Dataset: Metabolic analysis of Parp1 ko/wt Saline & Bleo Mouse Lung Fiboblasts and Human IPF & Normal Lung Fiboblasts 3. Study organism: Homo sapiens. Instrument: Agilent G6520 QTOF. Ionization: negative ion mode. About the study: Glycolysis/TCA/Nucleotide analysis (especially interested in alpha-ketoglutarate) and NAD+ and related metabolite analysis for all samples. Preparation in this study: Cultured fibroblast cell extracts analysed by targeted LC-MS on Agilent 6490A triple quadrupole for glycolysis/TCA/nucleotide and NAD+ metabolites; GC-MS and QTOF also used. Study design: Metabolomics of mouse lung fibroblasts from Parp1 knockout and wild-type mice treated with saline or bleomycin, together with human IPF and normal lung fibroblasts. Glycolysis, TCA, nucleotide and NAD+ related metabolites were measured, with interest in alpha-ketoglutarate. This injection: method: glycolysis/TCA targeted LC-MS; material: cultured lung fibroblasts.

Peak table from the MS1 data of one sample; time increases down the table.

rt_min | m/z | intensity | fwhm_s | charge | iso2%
22.22 | 299.009 | 6.0e2 | 11 | - | -
22.22 | 474.845 | 5.1e2 | 9 | - | -
22.22 | 130.087 | 5.0e2 | 34 | - | -
22.23 | 248.973 | 9.9e2 | 10 | - | -
22.23 | 311.904 | 8.8e2 | 10 | - | -
22.23 | 115.075 | 7.2e2 | 39 | - | -
22.23 | 329.920 | 6.6e2 | 6 | - | -
22.23 | 325.015 | 5.6e2 | 6 | - | -
22.23 | 259.014 | 4.6e2 | 8 | - | -
22.25 | 272.884 | 8.6e2 | 12 | - | -
22.25 | 866.002 | 5.7e2 | 16 | - | -
22.27 | 338.990 | 5.6e2 | 22 | - | -
22.28 | 281.246 | 7.9e2 | 38 | - | -
22.28 | 192.955 | 5.5e2 | 10 | - | -
22.30 | 208.073 | 7.1e2 | 10 | - | -
22.32 | 143.109 | 5.5e2 | 19 | - | -
22.33 | 152.936 | 7.0e2 | 13 | - | -
22.35 | 329.925 | 6.8e2 | 8 | - | -
22.35 | 186.972 | 6.6e2 | 25 | - | -
22.37 | 1034.994 | 5.2e2 | 20 | - | -
22.37 | 489.285 | 4.5e2 | 25 | - | -
22.38 | 439.876 | 5.8e2 | 7 | - | -
22.38 | 289.905 | 5.0e2 | 13 | - | -
22.38 | 352.856 | 4.9e2 | 10 | - | -
22.40 | 287.911 | 8.3e2 | 106 | - | -
22.40 | 214.913 | 5.6e2 | 9 | - | -
22.40 | 257.821 | 4.5e2 | 6 | - | -
22.42 | 581.955 | 6.2e2 | 42 | - | -
22.45 | 209.065 | 5.2e2 | 24 | - | -
22.45 | 1177.239 | 4.4e2 | 33 | - | -
22.50 | 982.310 | 8.7e2 | 7 | - | -
22.50 | 260.920 | 8.0e2 | 25 | - | -
22.50 | 299.000 | 4.4e2 | 10 | - | -
22.52 | 440.872 | 9.2e2 | 55 | - | -
22.52 | 116.971 | 5.4e2 | 6 | - | -
22.52 | 909.052 | 4.9e2 | 37 | - | -
22.53 | 335.904 | 7.1e2 | 8 | - | -
22.53 | 211.930 | 6.3e2 | 44 | - | -
22.53 | 257.818 | 5.2e2 | 5 | - | -
22.55 | 284.266 | 8.1e2 | 45 | - | -
22.55 | 235.178 | 4.8e2 | 10 | - | -
22.57 | 310.901 | 8.7e2 | 35 | - | -
22.57 | 978.977 | 6.9e2 | 55 | - | -
22.57 | 380.902 | 6.7e2 | 10 | - | -
22.57 | 372.969 | 6.2e2 | 27 | - | -
22.58 | 152.936 | 5.9e2 | 9 | - | -
22.60 | 248.971 | 8.9e2 | 63 | - | -
22.62 | 177.040 | 6.3e2 | 8 | - | -
22.62 | 521.986 | 5.3e2 | 7 | - | -
22.67 | 709.939 | 4.4e2 | 41 | - | -
22.68 | 260.917 | 9.9e2 | 20 | - | -
22.68 | 272.884 | 9.8e2 | 23 | - | -
22.68 | 195.034 | 4.9e2 | 7 | - | -
22.70 | 329.921 | 9.3e2 | 32 | - | -
22.70 | 257.817 | 6.5e2 | 19 | - | -
22.70 | 521.981 | 5.9e2 | 13 | - | -
22.75 | 489.276 | 7.0e2 | 17 | - | -
22.75 | 171.140 | 6.1e2 | 9 | - | -
22.78 | 116.967 | 7.4e2 | 28 | - | -
22.78 | 212.930 | 5.5e2 | 52 | - | -
22.78 | 253.018 | 4.9e2 | 11 | - | -
22.82 | 984.015 | 8.9e2 | 31 | - | -
22.82 | 1080.015 | 5.7e2 | 14 | - | -
22.83 | 255.822 | 6.4e2 | 24 | - | -
22.83 | 248.045 | 5.1e2 | 6 | - | -
22.83 | 227.198 | 4.7e2 | 10 | - | -
22.83 | 209.061 | 4.4e2 | 5 | - | -
22.85 | 235.178 | 4.6e2 | 9 | - | -
22.87 | 208.069 | 7.4e2 | 34 | - | -
22.87 | 241.217 | 6.9e2 | 47 | - | -
22.87 | 439.874 | 5.1e2 | 47 | - | -
22.88 | 474.834 | 5.1e2 | 14 | - | -
22.90 | 196.904 | 5.3e2 | 42 | - | -
22.92 | 173.077 | 5.5e2 | 55 | - | -
22.93 | 272.884 | 8.4e2 | 16 | - | -
22.93 | 1005.970 | 7.2e2 | 54 | - | -
22.93 | 1034.986 | 5.8e2 | 87 | - | -
22.93 | 1007.999 | 5.7e2 | 15 | - | -
22.93 | 305.022 | 4.6e2 | 21 | - | -
22.98 | 1063.012 | 6.6e2 | 21 | - | -
23.00 | 474.841 | 6.7e2 | 59 | - | -
23.00 | 177.041 | 6.4e2 | 14 | - | -
23.00 | 981.695 | 5.8e2 | 11 | - | -
23.02 | 281.247 | 6.5e2 | 20 | - | -
23.02 | 121.030 | 5.5e2 | 18 | - | -
23.05 | 470.252 | 4.3e2 | 27 | - | -
23.07 | 193.053 | 9.4e2 | 14 | - | -
23.07 | 116.963 | 7.5e2 | 10 | - | -
23.07 | 999.018 | 4.3e2 | 18 | - | -
23.08 | 329.919 | 6.6e2 | 6 | - | -
23.08 | 211.931 | 6.3e2 | 55 | - | -
23.10 | 1063.020 | 8.1e2 | 62 | - | -
23.12 | 212.927 | 4.7e2 | 9 | - | -
23.13 | 325.015 | 4.8e2 | 6 | - | -
23.13 | 728.993 | 4.7e2 | 55 | - | -
23.15 | 487.285 | 7.9e2 | 66 | - | -
23.15 | 94.980 | 4.5e2 | 6 | - | -
23.17 | 366.886 | 4.9e2 | 21 | - | -
23.18 | 198.954 | 6.2e2 | 12 | - | -
23.20 | 276.934 | 8.5e2 | 9 | - | -
23.20 | 116.970 | 7.5e2 | 15 | - | -
23.20 | 581.955 | 5.6e2 | 29 | - | -
23.20 | 195.032 | 4.7e2 | 16 | - | -
23.22 | 909.056 | 5.5e2 | 20 | - | -
23.22 | 255.823 | 5.0e2 | 6 | - | -
23.22 | 693.968 | 4.9e2 | 13 | - | -
23.23 | 191.021 | 5.4e2 | 10 | - | -
23.23 | 192.955 | 5.0e2 | 29 | - | -
23.23 | 1010.026 | 4.4e2 | 8 | - | -
23.25 | 440.870 | 9.2e2 | 132 | - | -
23.25 | 195.811 | 4.8e2 | 7 | - | -
23.27 | 171.101 | 6.9e2 | 9 | - | -
23.28 | 255.819 | 4.7e2 | 8 | - | -
23.30 | 260.918 | 8.7e2 | 29 | - | -
23.32 | 306.071 | 7.7e2 | 9 | - | -
23.32 | 299.005 | 6.6e2 | 14 | - | -
23.35 | 263.048 | 6.2e2 | 24 | - | -
23.37 | 208.071 | 8.5e2 | 13 | - | -
23.38 | 272.882 | 9.1e2 | 39 | - | -
23.40 | 1010.014 | 5.1e2 | 12 | - | -
23.40 | 209.065 | 4.9e2 | 14 | - | -
23.42 | 709.935 | 4.6e2 | 15 | - | -
23.43 | 257.818 | 6.0e2 | 22 | - | -
23.43 | 281.249 | 6.0e2 | 20 | - | -
23.43 | 173.077 | 5.0e2 | 44 | - | -
23.43 | 223.018 | 4.5e2 | 9 | - | -
23.45 | 116.967 | 7.8e2 | 15 | - | -
23.45 | 1005.962 | 6.3e2 | 9 | - | -
23.45 | 121.028 | 4.9e2 | 7 | - | -
23.45 | 255.822 | 4.7e2 | 11 | - | -
23.47 | 306.075 | 9.8e2 | 60 | - | -
23.47 | 310.901 | 6.1e2 | 23 | - | -
23.47 | 982.465 | 5.6e2 | 13 | - | -
23.48 | 171.102 | 6.3e2 | 32 | - | -
23.48 | 372.974 | 4.5e2 | 8 | - | -
23.52 | 338.898 | 5.9e2 | 8 | - | -
23.52 | 227.201 | 4.5e2 | 10 | - | -
23.55 | 186.973 | 8.1e2 | 77 | - | -
23.55 | 192.956 | 4.3e2 | 12 | - | -
23.57 | 177.039 | 6.1e2 | 12 | - | -
23.58 | 709.938 | 4.5e2 | 6 | - | -
23.60 | 335.899 | 9.2e2 | 52 | - | -
23.60 | 364.890 | 5.8e2 | 33 | - | -
23.62 | 380.899 | 6.2e2 | 8 | - | -
23.63 | 978.977 | 8.2e2 | 29 | - | -
23.63 | 223.018 | 5.4e2 | 15 | - | -
23.63 | 263.051 | 5.2e2 | 24 | - | -
23.63 | 939.999 | 5.1e2 | 10 | - | -
23.65 | 152.935 | 5.0e2 | 62 | - | -
23.70 | 198.954 | 5.4e2 | 7 | - | -
23.70 | 324.946 | 5.0e2 | 11 | - | -
23.70 | 259.015 | 4.5e2 | 10 | - | -
23.72 | 248.969 | 7.0e2 | 29 | - | -
23.72 | 284.267 | 6.7e2 | 36 | - | -
23.72 | 364.886 | 6.1e2 | 17 | - | -
23.77 | 285.098 | 9.9e2 | 37 | - | -
23.77 | 176.981 | 6.4e2 | 22 | - | -
23.80 | 272.880 | 6.8e2 | 11 | - | -
23.80 | 197.807 | 5.9e2 | 21 | - | -
23.80 | 397.864 | 4.4e2 | 9 | - | -
23.82 | 380.905 | 6.8e2 | 75 | - | -
23.82 | 241.216 | 6.8e2 | 27 | - | -
23.82 | 196.905 | 5.5e2 | 8 | - | -
23.82 | 152.937 | 5.4e2 | 8 | - | -
23.82 | 310.896 | 5.3e2 | 8 | - | -
23.85 | 474.835 | 6.1e2 | 18 | - | -
23.87 | 285.045 | 5.5e2 | 18 | - | -
23.87 | 230.913 | 4.8e2 | 17 | - | -
23.88 | 193.051 | 8.1e2 | 11 | - | -
23.90 | 285.096 | 8.9e2 | 15 | - | -
23.90 | 248.975 | 6.6e2 | 5 | - | -
23.90 | 116.968 | 6.6e2 | 17 | - | -
23.90 | 299.003 | 5.9e2 | 9 | - | -
23.90 | 372.968 | 5.4e2 | 25 | - | -
23.92 | 313.907 | 8.5e2 | 23 | - | -
23.95 | 329.920 | 8.6e2 | 45 | - | -
23.95 | 856.980 | 7.6e2 | 37 | - | -
23.95 | 882.020 | 7.6e2 | 8 | - | -
23.95 | 142.020 | 6.8e2 | 11 | - | -
23.95 | 1177.237 | 6.7e2 | 39 | - | -
23.95 | 989.012 | 6.4e2 | 11 | - | -
23.95 | 693.969 | 5.2e2 | 31 | - | -
23.95 | 867.993 | 4.6e2 | 12 | - | -
23.97 | 299.008 | 4.7e2 | 13 | - | -
23.98 | 211.931 | 6.6e2 | 28 | - | -
24.00 | 171.136 | 8.1e2 | 17 | - | -
24.02 | 474.843 | 6.8e2 | 62 | - | -
24.02 | 214.911 | 4.7e2 | 13 | - | -
24.03 | 1005.969 | 7.3e2 | 83 | - | -
24.03 | 439.875 | 4.8e2 | 28 | - | -
24.05 | 208.072 | 5.9e2 | 8 | - | -
24.08 | 276.932 | 8.8e2 | 46 | - | -
24.08 | 338.893 | 7.6e2 | 15 | - | -
24.10 | 1063.011 | 6.6e2 | 6 | - | -
24.10 | 171.098 | 4.9e2 | 8 | - | -
24.10 | 255.823 | 4.4e2 | 9 | - | -
24.12 | 156.944 | 9.9e2 | 17 | - | -
24.12 | 263.052 | 4.6e2 | 10 | - | -
24.13 | 248.042 | 4.9e2 | 16 | - | -
24.17 | 248.969 | 5.9e2 | 29 | - | -
